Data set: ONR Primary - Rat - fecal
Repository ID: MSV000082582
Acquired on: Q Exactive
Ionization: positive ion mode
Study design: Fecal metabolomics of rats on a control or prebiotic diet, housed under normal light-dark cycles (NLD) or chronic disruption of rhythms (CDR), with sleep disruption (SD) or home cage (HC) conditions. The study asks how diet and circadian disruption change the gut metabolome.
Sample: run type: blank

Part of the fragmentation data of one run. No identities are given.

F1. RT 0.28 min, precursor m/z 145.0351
- [84.9599,31]
- [97.0077,8]
- [102.9705,4]
- [121.9661,11]
- [122.0192,100]
- [130.9818,4]
- [133.9646,4]

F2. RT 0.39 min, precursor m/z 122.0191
- [62.9296,2]
- [70.0129,1]
- [78.9973,2]
- [79.0182,1]
- [84.9598,30]
- [88.0229,1]
- [97.0077,19]
- [99.0032,2]
- [102.9703,5]
- [104.0085,4]
- [116.9665,1]
- [122.0193,100]

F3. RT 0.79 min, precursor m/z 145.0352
- [84.9599,53]
- [97.0080,6]
- [102.9703,11]
- [121.9665,18]
- [122.0193,100]
- [126.9560,5]

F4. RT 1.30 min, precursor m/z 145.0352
- [84.9599,66]
- [97.0077,6]
- [102.9702,8]
- [121.9662,18]
- [122.0192,100]

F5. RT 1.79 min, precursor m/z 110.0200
- [77.9991,12]
- [87.0042,100]
- [96.0094,12]

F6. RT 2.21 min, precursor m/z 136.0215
- [67.0546,3]
- [70.9420,3]
- [91.0545,3]
- [95.0856,9]
- [107.0858,3]
- [136.0216,100]

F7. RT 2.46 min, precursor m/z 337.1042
- [64.9778,26]
- [65.8964,3]
- [73.0253,3]
- [90.9765,4]
- [337.1055,100]

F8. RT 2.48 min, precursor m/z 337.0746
- [56.0065,7]
- [64.9778,100]
- [80.9481,8]
- [90.9771,14]
- [128.0896,7]
- [152.1817,7]
- [200.9519,7]
- [235.1093,7]

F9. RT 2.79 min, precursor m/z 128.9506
- [87.0191,17]
- [88.0758,100]

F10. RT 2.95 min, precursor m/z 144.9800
- [62.9295,18]
- [103.9556,12]
- [121.9662,100]
- [144.9824,6]

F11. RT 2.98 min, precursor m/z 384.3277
- [75.0463,6]
- [75.0678,5]
- [91.9109,9]
- [92.0530,10]
- [170.9197,7]
- [190.0291,6]
- [246.0537,6]
- [294.3416,6]
- [300.7986,7]
- [384.3308,100]

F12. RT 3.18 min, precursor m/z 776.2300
- [73.0471,41]
- [91.0574,100]
- [149.0456,15]
- [167.0556,33]
- [223.0638,32]
- [225.0433,21]
- [281.0518,12]
- [285.0094,48]
- [286.0086,4]
- [297.0836,10]
- [299.0616,73]
- [300.0642,4]
- [355.0699,86]
- [356.0719,11]
- [359.0285,43]
- [371.0983,19]
- [373.0813,4]
- [429.0916,15]
